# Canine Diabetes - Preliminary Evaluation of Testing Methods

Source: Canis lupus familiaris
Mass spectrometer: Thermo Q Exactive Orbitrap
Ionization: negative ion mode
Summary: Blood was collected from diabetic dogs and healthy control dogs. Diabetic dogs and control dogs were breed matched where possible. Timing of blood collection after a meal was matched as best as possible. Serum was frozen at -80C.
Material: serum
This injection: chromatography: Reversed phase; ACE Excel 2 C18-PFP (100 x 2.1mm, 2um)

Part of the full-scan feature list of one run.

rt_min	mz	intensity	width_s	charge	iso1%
0.66	442.8940	3.5e6	1	1	7
0.66	510.8815	2.3e6	1	1	8
0.66	500.8530	1.5e6	1	-	-
0.66	568.8400	1.1e6	1	-	-
0.66	502.8501	9.4e5	1	-	-
0.66	636.8274	7.6e5	1	-	-
0.66	570.8376	7.5e5	1	-	-
0.66	238.9316	9.9e6	1	1	4
0.66	170.9442	4.5e6	1	1	2
0.66	364.8775	3.2e6	1	-	-
0.66	366.8745	2.1e6	1	-	-
0.66	432.8652	2.0e6	1	-	-
0.66	434.8623	1.3e6	1	-	-
0.66	492.8210	1.1e6	1	-	-
0.66	490.8242	1.0e6	1	-	-
0.66	550.7796	8.1e5	1	-	-
0.66	558.8112	7.3e5	1	-	-
0.66	300.8840	7.2e5	1	-	-
0.66	560.8086	6.5e5	1	-	-
0.67	228.9026	7.1e6	3	1	2
0.67	296.8900	7.1e6	1	1	3
0.67	354.8488	2.7e6	1	-	-
0.67	356.8459	2.6e6	1	-	-
0.67	422.8365	1.4e6	1	-	-
0.67	424.8336	1.3e6	1	-	-
0.67	482.7924	1.1e6	1	-	-
0.67	480.7952	9.1e5	1	-	-
0.67	540.7505	9.0e5	1	-	-
0.67	358.8429	8.9e5	1	-	-
0.67	598.7090	7.9e5	1	-	-
0.67	232.8966	7.8e5	3	-	-
0.67	608.7379	7.1e5	1	-	-
0.67	542.7477	6.8e5	1	-	-
0.67	548.7827	6.4e5	1	-	-
0.67	102.9566	3.0e7	3	1	1
0.67	286.8613	8.4e6	3	1	2
0.67	290.8554	2.4e6	3	-	-
0.67	472.7633	1.4e6	3	-	-
0.67	414.8046	1.4e6	3	-	-
0.67	412.8075	1.1e6	1	-	-
0.67	530.7218	1.1e6	1	-	-
0.67	178.9775	1.1e6	8	-	-
0.67	588.6802	9.5e5	3	1	23
0.67	474.7605	8.8e5	3	-	-
0.67	532.7190	8.3e5	3	-	-
0.67	470.7664	8.1e5	3	-	-
0.67	416.8015	8.0e5	1	-	-
0.67	346.8169	3.3e6	3	1	3
0.68	162.9124	2.9e6	3	-	-
0.68	344.8199	2.6e6	3	-	-
0.68	462.7348	1.7e6	3	-	-
0.68	404.7757	1.5e6	3	-	-
0.68	464.7314	1.4e6	3	-	-
0.68	406.7727	1.0e6	3	-	-
0.68	278.8295	1.5e7	2	-	-
0.68	276.8324	1.2e7	2	1	1
0.68	218.8739	8.1e6	3	-	-
0.68	280.8265	7.2e6	2	1	1
0.68	222.8680	2.5e6	3	-	-
0.68	452.7057	2.0e6	3	-	-
0.68	454.7028	1.9e6	2	-	-
0.68	396.7437	1.3e6	3	-	-
0.68	580.6487	1.2e6	2	1	14
0.68	510.6642	1.1e6	3	1	18
0.68	460.7379	1.0e6	2	-	-
0.68	402.7787	9.4e5	3	-	-
0.68	340.7823	9.2e5	2	-	-
0.68	450.7086	9.0e5	3	-	-
0.68	392.7498	9.0e5	3	-	-
0.68	268.8007	1.7e7	3	-	-
0.68	266.8037	1.1e7	3	-	-
0.68	270.7978	1.1e7	3	-	-
0.68	96.9218	5.9e6	4	-	-
0.68	336.7883	4.5e6	2	-	-
0.68	212.8394	4.1e6	3	-	-
0.68	272.7949	3.4e6	3	-	-
0.68	334.7913	3.0e6	2	-	-
0.68	338.7851	2.9e6	3	-	-
0.68	570.6197	1.5e6	2	1	10
0.68	568.6227	1.1e6	2	1	12
0.68	578.6516	1.0e6	2	1	21
0.68	456.6999	1.0e6	3	-	-
0.68	558.5938	1.0e6	3	-	-
0.68	214.8364	9.6e5	3	-	-
0.69	92.9276	5.3e7	4	-	-
0.69	94.9247	3.5e7	4	-	-
0.69	282.7776	1.1e6	3	-	-
0.69	514.6579	7.2e5	2	-	-
0.69	220.8709	8.1e6	3	1	2
0.69	394.7467	1.8e6	3	-	-
0.69	284.7748	1.7e6	3	-	-
0.69	286.7721	1.2e6	3	-	-
0.69	292.8065	1.1e6	2	-	-
0.69	522.6901	1.0e6	3	-	-
0.69	520.6931	9.8e5	3	-	-
0.69	352.7623	7.3e5	2	-	-
0.69	294.8035	1.4e6	2	-	-
0.69	172.0227	8.9e5	2	-	-
0.70	191.9949	7.4e5	2	-	-
0.70	160.9153	4.7e6	3	-	-
0.70	222.0495	1.4e6	1	-	-
0.70	304.8323	6.8e5	2	-	-
0.71	179.0560	5.3e7	1	1	7
0.71	225.0614	2.8e7	1	1	7
0.71	89.0240	1.0e7	1	-	-
0.71	161.0455	8.5e6	1	-	-
0.71	119.0350	6.2e6	1	-	-
0.71	113.0243	6.0e6	1	1	6
0.71	143.0349	4.6e6	1	1	7
0.71	101.0242	4.4e6	1	-	-
0.71	168.0778	3.0e6	1	1	6
0.71	71.0131	2.2e6	1	-	-
0.71	131.0350	1.8e6	1	-	-
0.71	186.0382	1.2e6	1	-	-
0.71	149.0455	1.2e6	1	-	-
0.71	213.0492	8.2e5	1	-	-
0.71	207.0509	7.9e5	1	-	-
0.71	118.0509	2.9e7	1	1	4
0.71	154.0622	2.2e7	1	1	6
0.71	298.1140	6.4e6	1	-	-
0.71	104.0350	2.7e6	1	-	-
0.71	78.9182	1.5e6	1	-	-
0.71	284.0985	1.5e6	1	-	-
0.71	560.5907	1.4e6	3	-	-
0.71	87.0082	1.4e6	4	-	-
0.71	500.6352	1.3e6	1	-	-
0.71	562.5876	1.3e6	3	-	-
0.71	176.0097	8.9e5	1	-	-
0.71	794.4227	8.3e5	1	-	-
0.71	334.1258	8.3e5	1	-	-
0.71	348.1410	7.6e5	1	-	-
0.71	74.0241	7.1e5	1	-	-
0.71	386.7150	2.4e6	1	-	-
0.71	384.7178	2.3e6	1	-	-
0.71	131.0462	1.8e6	1	-	-
0.71	444.6735	1.7e6	1	-	-
0.71	502.6322	1.6e6	1	-	-
0.71	442.6765	1.5e6	1	-	-
0.71	388.7120	1.3e6	1	-	-
0.71	446.6702	1.1e6	1	-	-
0.71	504.6289	1.1e6	1	-	-
0.71	382.7209	1.0e6	1	-	-
0.71	212.0207	9.0e5	2	-	-
0.71	564.5836	6.7e5	3	-	-
0.72	152.8836	1.5e7	4	-	-
0.72	150.8865	1.4e7	4	-	-
0.72	210.8423	8.8e6	3	-	-
0.72	208.8453	6.7e6	3	-	-
0.72	326.7591	4.9e6	1	-	-
0.72	328.7564	3.6e6	3	-	-
0.72	80.9162	2.3e6	1	-	-
0.72	324.7622	2.2e6	3	-	-
0.72	330.7533	1.6e6	1	-	-
0.72	138.8752	9.2e5	2	-	-
0.72	136.8774	7.3e5	2	-	-
0.72	154.8807	5.2e6	4	-	-
0.72	203.0206	4.6e6	2	1	7
0.72	325.1251	1.9e6	2	1	17
0.72	318.9370	1.5e6	1	-	-
0.72	297.8832	1.4e6	1	-	-
0.72	299.8799	1.3e6	1	-	-
0.72	320.9339	1.3e6	1	-	-
0.72	357.8385	1.3e6	1	-	-
0.72	355.8410	9.4e5	1	-	-
0.72	415.7974	9.1e5	1	-	-
0.72	436.8521	8.0e5	1	-	-
0.72	359.8351	7.8e5	1	-	-
0.72	127.0513	7.2e5	2	-	-
0.72	226.8160	7.2e5	3	-	-
0.72	145.0618	3.6e7	3	1	6
0.72	124.0073	2.9e7	2	1	3
0.72	181.9659	9.6e6	1	1	2
0.72	239.9244	2.1e6	1	-	-
0.72	262.9756	2.0e6	1	-	-
0.72	173.1044	1.5e6	2	-	-
0.72	241.9213	1.5e6	1	-	-
0.72	110.8989	1.2e6	4	-	-
0.72	166.8602	8.5e5	1	-	-
0.72	168.8573	8.0e5	1	-	-
0.72	271.0047	7.1e5	1	-	-
0.72	378.8931	6.7e5	1	-	-
0.73	181.0383	2.0e6	2	-	-
0.73	108.9018	1.8e6	4	-	-
0.73	209.0814	1.4e6	1	-	-
0.73	281.0041	1.5e6	2	-	-
0.73	304.0703	1.3e6	2	-	-
0.73	155.0115	1.0e6	3	-	-
0.73	173.0094	8.0e5	3	-	-
0.73	215.0327	9.6e8	3	1	7
0.73	177.0404	7.1e6	2	-	-
0.73	176.0330	1.2e6	2	-	-
0.73	147.0297	8.1e5	2	-	-
0.73	213.0175	1.5e7	3	1	7
0.73	193.0352	6.2e6	3	1	8
0.73	221.0297	5.2e6	2	1	6
0.73	159.0298	4.0e6	3	1	4
0.73	178.0485	3.9e6	3	-	-
0.73	175.0247	3.6e6	3	-	-
0.73	117.0193	1.7e6	3	-	-
0.73	225.0991	1.4e6	2	-	-
0.73	189.0037	9.9e5	2	-	-
0.73	161.0090	9.7e5	1	-	-
0.73	231.0264	9.4e5	3	-	-
0.73	209.0302	9.0e5	3	-	-
0.73	239.0412	7.8e5	2	-	-
0.73	183.0356	7.5e5	2	-	-
0.73	237.0250	7.2e5	2	-	-
0.73	157.0140	6.6e5	2	-	-
0.74	223.0454	3.4e7	2	1	9
0.74	197.0222	4.1e6	3	1	7
0.74	103.0034	1.5e6	4	-	-
0.74	115.0035	9.4e5	2	-	-
0.74	183.0069	8.6e5	3	-	-
0.74	229.0123	7.9e5	3	-	-
0.74	71.0129	7.0e5	2	-	-
0.74	207.0149	6.8e5	2	-	-
0.74	195.0508	6.0e6	3	1	7
0.74	150.0229	2.7e6	2	-	-
0.74	330.0866	6.8e5	2	-	-
0.74	367.1048	2.8e7	2	1	14
0.75	366.1085	6.9e6	2	-	-
0.75	82.9714	5.7e6	4	-	-
0.75	165.0404	4.7e6	4	1	7
0.75	124.9914	2.6e7	3	1	2
0.75	258.9819	1.6e7	3	1	8
0.75	80.9743	1.4e7	4	-	-
0.75	80.9162	4.7e6	3	-	-
0.75	411.0947	1.6e6	2	1	25
0.75	163.0182	1.3e6	2	-	-
0.75	214.6995	8.4e5	1	-	-
0.75	383.0997	7.4e5	2	-	-
0.75	547.1690	6.9e5	2	-	-
0.75	267.0356	6.8e5	2	-	-
0.75	251.0408	6.8e5	3	-	-
0.75	78.9182	4.3e6	3	-	-
0.75	353.0896	1.4e6	2	1	17
0.75	215.3615	1.2e6	1	-	-
0.75	195.9923	1.1e6	2	-	-
0.75	555.1550	8.9e5	2	1	39
0.75	275.0217	7.4e5	1	-	-
0.75	205.0520	6.5e5	2	-	-
0.76	241.0291	1.7e6	2	1	15
0.76	122.9758	1.2e6	3	-	-
0.76	294.0518	1.1e6	1	-	-
0.76	242.0516	8.9e5	2	-	-
0.76	277.0367	1.6e7	2	1	9
0.76	276.0404	4.1e6	2	-	-
0.76	295.0474	3.8e6	2	1	10
0.76	242.0792	9.4e5	2	-	-
0.76	294.0695	8.2e5	3	-	-
0.76	292.0719	2.8e6	2	-	-
0.76	138.9707	1.0e6	2	-	-
0.76	154.8984	7.6e5	3	-	-
0.77	146.0458	1.2e7	2	1	5
0.77	132.9950	3.7e6	2	-	-
0.77	199.9691	1.7e6	4	-	-
0.77	239.1144	1.1e6	2	-	-
0.77	269.0509	1.6e6	4	-	-
0.77	344.1019	1.1e6	2	1	14
0.77	131.9986	9.2e5	2	-	-
0.77	204.9795	7.4e5	2	-	-
0.77	323.0787	1.5e7	2	1	11
0.77	189.0211	4.1e6	1	1	6
0.77	322.0823	4.0e6	2	-	-
0.77	233.0107	2.4e6	2	1	8
0.77	188.0248	1.1e6	1	-	-
0.77	279.0526	7.7e6	1	1	9
0.77	163.0248	4.9e6	4	-	-
0.77	278.0561	2.0e6	1	-	-
0.77	200.0153	1.9e6	2	1	6
0.77	257.0541	1.6e6	3	1	22
0.77	315.0930	7.8e5	2	-	-
0.77	204.0040	7.7e5	3	-	-
0.77	235.0625	6.6e5	1	-	-
0.77	221.9972	6.4e5	2	-	-
0.78	174.0882	2.1e7	2	1	6
0.78	164.0386	1.2e7	2	-	-
0.78	210.0651	5.0e6	2	1	6
0.78	131.0826	2.9e6	2	1	6
0.78	75.0081	8.8e5	2	-	-
0.78	185.0219	8.5e5	3	-	-
0.78	350.0902	6.8e5	1	-	-
0.78	232.0467	2.2e6	2	1	8
0.78	192.9885	1.1e6	2	1	6
0.79	135.0299	6.7e7	3	1	4
0.79	126.9050	8.4e6	2	-	-
0.79	242.0429	1.6e6	3	1	10
0.79	197.8078	4.5e6	2	1	2
0.79	195.8108	3.5e6	2	-	-
0.79	160.8419	1.7e6	3	-	-
0.79	162.8390	1.6e6	3	-	-
0.79	146.9466	1.6e6	5	1	2
0.79	296.0619	8.9e5	3	-	-
0.79	308.0985	1.6e6	4	1	13
0.80	193.0132	8.1e6	2	1	4
0.80	152.0483	5.5e6	2	1	6
0.80	157.0366	4.8e7	2	1	4
0.80	158.0336	7.0e5	2	-	-
0.81	114.0308	1.0e6	2	-	-
0.81	191.0196	5.0e6	4	1	7
0.81	200.9652	4.1e6	324	1	5
0.81	152.0023	3.1e6	3	1	3
0.81	129.0194	3.0e6	4	-	-
0.81	110.9699	1.7e6	333	-	-
0.81	206.0668	1.1e6	2	1	7
0.81	247.0315	8.0e5	2	1	6
0.82	162.0771	1.7e6	2	1	8
0.82	174.0458	7.0e5	2	-	-
0.82	207.0145	8.7e6	4	1	7
0.82	282.0827	1.2e6	2	1	9
0.83	228.9962	1.3e6	4	1	6
0.83	199.0377	3.8e6	3	1	6
0.83	209.0665	2.0e6	3	1	8
0.84	132.0303	1.2e6	3	1	5
0.84	180.0335	1.1e6	2	1	5
0.84	105.0191	5.1e6	3	1	3
0.84	110.9756	2.8e6	3	1	1
0.84	191.0560	7.3e5	3	1	7
0.85	100.0037	1.4e6	11	-	-
0.85	149.0454	5.4e6	3	1	6
0.86	187.0472	1.8e6	2	1	5
0.86	220.9394	2.3e6	4	1	6
0.86	269.0541	8.6e5	3	1	9
0.87	75.0082	8.5e5	6	-	-
0.87	431.1040	6.6e5	3	1	18
0.88	118.9986	1.1e6	10	1	4
0.89	188.0208	6.4e5	3	-	-
0.89	130.0622	9.0e6	2	1	5
0.89	88.0401	2.8e6	2	1	3
0.89	166.0387	1.2e6	2	1	5
0.89	198.0495	9.8e5	3	1	5
0.89	274.1043	9.0e5	3	1	13
0.89	160.0615	8.3e5	2	1	7
0.90	178.9834	1.4e6	3	1	5
0.92	103.0034	1.4e6	3	1	3
0.92	188.1040	1.2e6	3	1	8
0.92	157.0366	3.2e6	2	1	5
0.92	132.0302	7.5e5	3	1	6
0.92	277.0424	7.1e5	2	1	9
0.94	340.0882	3.0e6	3	1	12
0.94	196.0745	2.1e6	3	1	8
0.94	206.1032	7.2e6	3	1	9
0.94	250.0930	4.4e6	3	1	11
0.95	146.0822	2.6e6	3	1	7
0.96	119.0350	9.4e6	3	1	5
0.96	166.0178	3.6e6	3	1	5
0.96	281.0148	9.0e5	3	1	8
0.96	151.0070	7.6e5	3	1	5
0.97	173.0930	2.5e6	3	1	7
0.97	226.9963	7.4e5	4	1	6
1.04	144.0302	1.3e6	5	1	6
1.05	133.0142	3.6e6	4	1	5
1.06	156.9753	6.5e5	20	1	5
1.08	163.0247	8.0e5	3	1	6
1.09	196.0726	8.1e5	2	1	7
1.09	146.0458	2.4e6	3	1	6
1.09	124.9914	8.8e6	2	1	2
1.09	173.0566	1.3e6	3	1	8
1.10	160.8420	1.6e6	5	-	-
1.10	174.9559	1.6e6	12	1	4
1.10	162.8390	1.6e6	5	-	-
1.11	116.0716	1.8e6	3	1	6
1.11	220.9393	3.6e6	5	-	-
1.12	119.0349	9.3e6	2	1	4
1.13	112.9855	2.1e7	3	1	2
1.17	85.0039	1.1e6	25	-	-
1.17	116.0352	1.4e6	3	1	5
1.19	201.0015	1.4e6	6	1	8
1.20	146.9829	8.4e5	6	1	4
1.20	263.0081	1.1e6	5	-	-
1.21	224.0232	1.2e6	2	1	9
1.21	88.9876	6.7e7	309	1	2
1.21	87.0085	3.3e6	4	-	-
1.21	146.0821	2.8e6	2	1	8
1.21	89.0238	3.6e8	3	1	3
1.21	133.0141	1.4e7	2	1	4
1.21	187.0417	8.4e6	4	1	6
1.21	201.0378	5.5e6	4	-	-
1.21	149.0090	9.1e5	2	-	-
1.21	177.0403	7.9e5	1	1	6
1.22	157.0116	2.0e6	6	-	-
1.22	186.0454	2.0e6	4	-	-
1.22	131.0461	2.0e6	2	1	3
1.23	192.0334	1.3e6	2	-	-
1.25	178.0542	1.7e6	2	-	-
1.25	187.1086	8.8e5	3	1	9
1.27	187.0723	3.8e6	2	1	7
1.28	254.9814	2.4e6	3	1	7
1.31	178.0542	1.4e6	3	-	-
1.39	148.0437	3.3e6	3	-	-
1.41	243.0619	2.7e6	3	1	11
1.41	333.0574	6.6e5	3	1	12
1.55	272.0886	5.2e6	3	1	11
1.55	318.0940	4.8e6	3	1	12
1.55	308.0654	1.5e6	3	1	12
1.55	174.9559	1.5e6	61	1	4
1.55	370.0555	9.7e5	3	1	13
1.55	362.0839	3.2e6	3	1	14
1.57	123.0564	1.2e6	3	1	7
1.58	167.0461	7.8e5	4	1	8
